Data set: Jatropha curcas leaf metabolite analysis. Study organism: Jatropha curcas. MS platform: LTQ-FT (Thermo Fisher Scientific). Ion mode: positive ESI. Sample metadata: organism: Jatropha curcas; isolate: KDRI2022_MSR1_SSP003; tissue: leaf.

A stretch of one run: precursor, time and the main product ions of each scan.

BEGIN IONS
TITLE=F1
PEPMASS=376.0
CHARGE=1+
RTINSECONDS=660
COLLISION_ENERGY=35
308.0 100
END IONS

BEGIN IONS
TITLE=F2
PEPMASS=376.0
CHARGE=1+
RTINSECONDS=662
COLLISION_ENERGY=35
308.0 100
END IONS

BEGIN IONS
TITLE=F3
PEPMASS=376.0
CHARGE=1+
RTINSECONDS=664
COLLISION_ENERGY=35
308.0 100
END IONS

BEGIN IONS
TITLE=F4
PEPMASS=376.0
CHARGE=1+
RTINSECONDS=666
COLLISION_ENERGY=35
308.0 100
END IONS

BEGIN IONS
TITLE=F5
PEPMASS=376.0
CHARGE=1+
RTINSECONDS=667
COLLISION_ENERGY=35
308.0 100
END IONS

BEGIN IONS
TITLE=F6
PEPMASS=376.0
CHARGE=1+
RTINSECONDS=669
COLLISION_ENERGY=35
307.9 100
END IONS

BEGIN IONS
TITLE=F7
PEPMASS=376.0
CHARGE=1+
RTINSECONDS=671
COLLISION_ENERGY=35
308.0 100
END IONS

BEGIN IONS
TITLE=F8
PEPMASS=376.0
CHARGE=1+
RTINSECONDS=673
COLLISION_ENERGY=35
308.0 100
END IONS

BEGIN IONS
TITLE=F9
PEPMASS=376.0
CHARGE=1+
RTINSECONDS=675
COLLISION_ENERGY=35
308.0 100
END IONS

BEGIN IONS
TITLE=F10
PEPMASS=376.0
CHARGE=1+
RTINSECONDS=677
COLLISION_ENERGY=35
307.9 100
END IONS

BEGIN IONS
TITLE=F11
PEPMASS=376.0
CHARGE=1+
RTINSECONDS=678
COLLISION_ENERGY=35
307.9 100
END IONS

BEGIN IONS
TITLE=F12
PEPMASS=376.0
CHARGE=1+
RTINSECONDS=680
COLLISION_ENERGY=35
308.0 100
END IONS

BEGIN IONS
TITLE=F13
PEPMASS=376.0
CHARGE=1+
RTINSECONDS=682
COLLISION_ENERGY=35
308.0 100
END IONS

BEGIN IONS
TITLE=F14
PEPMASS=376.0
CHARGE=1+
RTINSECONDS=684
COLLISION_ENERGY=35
308.0 100
END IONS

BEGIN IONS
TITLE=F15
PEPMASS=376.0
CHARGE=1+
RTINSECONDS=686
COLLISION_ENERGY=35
308.0 100
END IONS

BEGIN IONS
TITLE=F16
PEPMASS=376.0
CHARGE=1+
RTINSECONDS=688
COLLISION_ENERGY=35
308.0 100
END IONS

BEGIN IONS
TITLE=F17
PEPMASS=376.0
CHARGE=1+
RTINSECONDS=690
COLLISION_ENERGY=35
308.0 100
END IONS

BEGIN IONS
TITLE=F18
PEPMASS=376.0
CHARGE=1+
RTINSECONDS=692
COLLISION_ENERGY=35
308.0 100
END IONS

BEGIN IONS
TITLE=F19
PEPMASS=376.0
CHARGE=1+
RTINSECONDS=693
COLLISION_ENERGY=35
308.0 100
END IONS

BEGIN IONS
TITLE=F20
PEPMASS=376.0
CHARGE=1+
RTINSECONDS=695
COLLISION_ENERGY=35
308.0 100
END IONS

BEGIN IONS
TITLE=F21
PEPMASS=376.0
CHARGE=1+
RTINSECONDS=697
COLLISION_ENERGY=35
308.0 100
END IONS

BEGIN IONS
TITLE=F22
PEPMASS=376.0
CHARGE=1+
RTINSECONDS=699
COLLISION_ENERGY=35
308.0 100
END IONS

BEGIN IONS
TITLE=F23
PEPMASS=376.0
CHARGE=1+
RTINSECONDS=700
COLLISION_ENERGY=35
308.0 100
END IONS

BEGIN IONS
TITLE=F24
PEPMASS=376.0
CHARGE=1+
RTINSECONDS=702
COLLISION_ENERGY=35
308.0 100
END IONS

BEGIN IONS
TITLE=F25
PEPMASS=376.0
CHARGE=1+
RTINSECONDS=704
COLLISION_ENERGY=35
308.0 100
END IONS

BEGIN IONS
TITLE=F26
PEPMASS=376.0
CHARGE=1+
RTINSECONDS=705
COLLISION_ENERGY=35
308.0 100
END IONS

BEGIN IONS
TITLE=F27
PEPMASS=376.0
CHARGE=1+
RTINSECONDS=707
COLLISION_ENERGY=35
308.0 100
END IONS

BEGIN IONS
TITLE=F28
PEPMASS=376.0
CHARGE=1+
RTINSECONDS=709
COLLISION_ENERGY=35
308.0 100
END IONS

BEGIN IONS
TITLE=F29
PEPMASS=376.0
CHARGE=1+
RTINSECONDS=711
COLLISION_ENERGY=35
308.0 100
END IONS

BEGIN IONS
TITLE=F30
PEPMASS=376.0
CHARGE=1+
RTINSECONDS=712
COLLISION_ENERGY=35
308.0 100
END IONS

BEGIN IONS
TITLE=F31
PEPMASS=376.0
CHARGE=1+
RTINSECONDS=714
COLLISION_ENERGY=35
308.0 100
END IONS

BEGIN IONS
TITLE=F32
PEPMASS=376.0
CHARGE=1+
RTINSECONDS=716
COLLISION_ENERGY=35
308.0 100
END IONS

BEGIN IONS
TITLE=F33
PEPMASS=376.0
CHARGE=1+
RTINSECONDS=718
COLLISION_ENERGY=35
308.0 100
END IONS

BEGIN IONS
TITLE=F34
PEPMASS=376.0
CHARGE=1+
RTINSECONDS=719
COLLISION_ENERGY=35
307.9 100
END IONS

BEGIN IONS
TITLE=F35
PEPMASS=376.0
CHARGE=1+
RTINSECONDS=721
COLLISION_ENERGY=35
308.0 100
END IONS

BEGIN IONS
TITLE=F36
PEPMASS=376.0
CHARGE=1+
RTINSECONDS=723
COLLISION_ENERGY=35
308.0 100
END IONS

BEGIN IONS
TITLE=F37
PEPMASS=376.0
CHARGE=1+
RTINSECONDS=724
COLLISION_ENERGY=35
308.0 100
END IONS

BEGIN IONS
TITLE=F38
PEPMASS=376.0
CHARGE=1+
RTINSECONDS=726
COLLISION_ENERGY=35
308.0 100
END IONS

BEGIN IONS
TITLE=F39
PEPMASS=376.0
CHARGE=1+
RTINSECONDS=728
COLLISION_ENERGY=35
308.0 100
END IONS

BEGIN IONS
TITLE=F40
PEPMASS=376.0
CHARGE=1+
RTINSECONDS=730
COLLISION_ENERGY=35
308.0 100
END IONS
